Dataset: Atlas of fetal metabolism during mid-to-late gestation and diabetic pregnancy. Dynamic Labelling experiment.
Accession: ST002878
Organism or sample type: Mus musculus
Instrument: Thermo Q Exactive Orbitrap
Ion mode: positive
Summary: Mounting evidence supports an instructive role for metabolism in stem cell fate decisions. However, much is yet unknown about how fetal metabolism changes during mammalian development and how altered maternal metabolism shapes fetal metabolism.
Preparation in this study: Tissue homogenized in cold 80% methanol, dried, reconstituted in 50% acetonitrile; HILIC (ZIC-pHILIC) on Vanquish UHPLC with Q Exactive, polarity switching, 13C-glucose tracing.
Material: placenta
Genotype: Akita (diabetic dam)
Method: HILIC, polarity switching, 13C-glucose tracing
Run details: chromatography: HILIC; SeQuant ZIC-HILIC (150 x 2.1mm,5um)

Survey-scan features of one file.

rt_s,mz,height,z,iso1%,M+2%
1089,194.0976,6.7e3,-,-,-
1089,477.8704,3.3e3,-,-,-
1089,149.1321,3.2e3,-,-,-
1089,133.0969,3.0e3,-,-,-
1089,160.9665,2.9e3,-,-,-
1092,786.7795,5.1e3,-,-,-
1092,212.0749,4.1e3,-,-,-
1092,193.1581,4.0e3,-,-,-
1092,274.9307,3.6e3,-,-,-
1092,472.8652,3.4e3,-,-,-
1092,154.1223,3.3e3,-,-,-
1096,209.1533,4.2e3,-,-,-
1096,360.9013,3.7e3,-,-,-
1096,461.8980,3.3e3,-,-,-
1096,157.1695,3.1e3,-,-,-
1096,370.9803,2.7e3,-,-,-
1099,376.9365,3.9e3,-,-,-
1099,555.8130,3.2e3,-,-,-
1099,85.0651,3.1e3,-,-,-
1102,151.0862,3.3e3,-,-,-
1102,102.1279,3.2e3,-,-,-
1105,146.1648,2.6e4,-,-,-
1105,144.0363,3.3e3,-,-,-
1105,130.1224,3.2e3,-,-,-
1105,131.0813,2.9e3,-,-,-
1105,179.1062,2.9e3,-,-,-
1109,262.1428,4.0e3,-,-,-
1109,517.8621,3.6e3,-,-,-
1109,96.0640,3.4e3,-,-,-
1109,206.0664,3.0e3,-,-,-
1109,198.0159,2.7e3,-,-,-
1109,101.0792,2.7e3,-,-,-
1109,152.1067,2.6e3,-,-,-
1112,280.9826,1.1e4,-,-,-
1112,244.9445,3.4e3,-,-,-
1112,110.0965,2.8e3,-,-,-
1115,212.0851,2.9e4,-,-,-
1115,204.1225,2.0e4,-,-,-
1115,132.0765,1.9e4,-,-,-
1115,169.1332,3.7e3,-,-,-
1115,418.8913,3.0e3,-,-,-
1115,198.1232,2.9e3,-,-,-
1118,149.0957,4.2e3,-,-,-
1118,516.8583,3.3e3,-,-,-
1118,223.1683,3.2e3,-,-,-
1118,138.9629,3.0e3,-,-,-
1118,149.1321,2.8e3,-,-,-
1122,312.9433,8.2e3,-,-,-
1122,438.8825,7.2e3,-,-,-
1122,454.8701,5.9e3,-,-,-
1122,344.2264,4.2e3,-,-,-
1122,468.8525,3.6e3,-,-,-
1122,434.8681,3.5e3,-,-,-
1122,166.0859,3.3e3,-,-,-
1122,298.9220,3.3e3,-,-,-
1128,393.9047,3.3e3,-,-,-
1128,308.0900,3.2e3,-,-,-
1128,236.0807,3.1e3,-,-,-
1128,141.1271,2.9e3,-,-,-
1131,197.1166,3.9e3,-,-,-
1131,162.0545,2.6e3,-,-,-
1135,102.0132,8.2e4,-,-,-
1135,140.0702,5.6e3,-,-,-
1135,129.1272,3.8e3,-,-,-
1135,140.9587,3.0e3,-,-,-
1138,148.0600,4.5e3,-,-,-
1138,253.1788,3.7e3,-,-,-
1138,259.9636,3.5e3,-,-,-
1138,187.1072,3.5e3,-,-,-
1138,461.8987,3.1e3,-,-,-
1138,120.0808,2.6e3,-,-,-
1141,317.9330,6.1e3,-,-,-
1141,314.1780,3.7e3,-,-,-
1141,241.2156,3.5e3,-,-,-
1141,516.8581,3.1e3,-,-,-
1141,175.9973,2.9e3,-,-,-
1144,347.9647,3.8e3,-,-,-
1144,532.8316,3.6e3,-,-,-
1148,335.9436,8.5e3,-,-,-
1148,133.0857,3.8e3,-,-,-
1148,212.0611,3.8e3,-,-,-
1148,251.1998,3.5e3,-,-,-
1148,194.1365,3.2e3,-,-,-
1151,352.9363,5.5e3,-,-,-
1151,215.0156,4.6e3,-,-,-
1151,477.8707,3.5e3,-,-,-
1151,478.8746,3.3e3,-,-,-
1151,198.0159,2.6e3,-,-,-
1154,375.9359,2.2e4,-,-,-
1154,199.0959,4.5e3,-,-,-
1154,370.2320,3.9e3,-,-,-
1154,103.0867,3.4e3,-,-,-
1154,268.1030,3.2e3,-,-,-
1157,257.9668,3.1e4,-,-,-
1157,212.0755,5.7e3,-,-,-
1157,130.1224,3.4e3,-,-,-
1157,152.0815,3.0e3,-,-,-
1157,296.0505,2.8e3,-,-,-
1161,221.0163,1.4e4,-,-,-
1161,213.1228,3.4e3,-,-,-
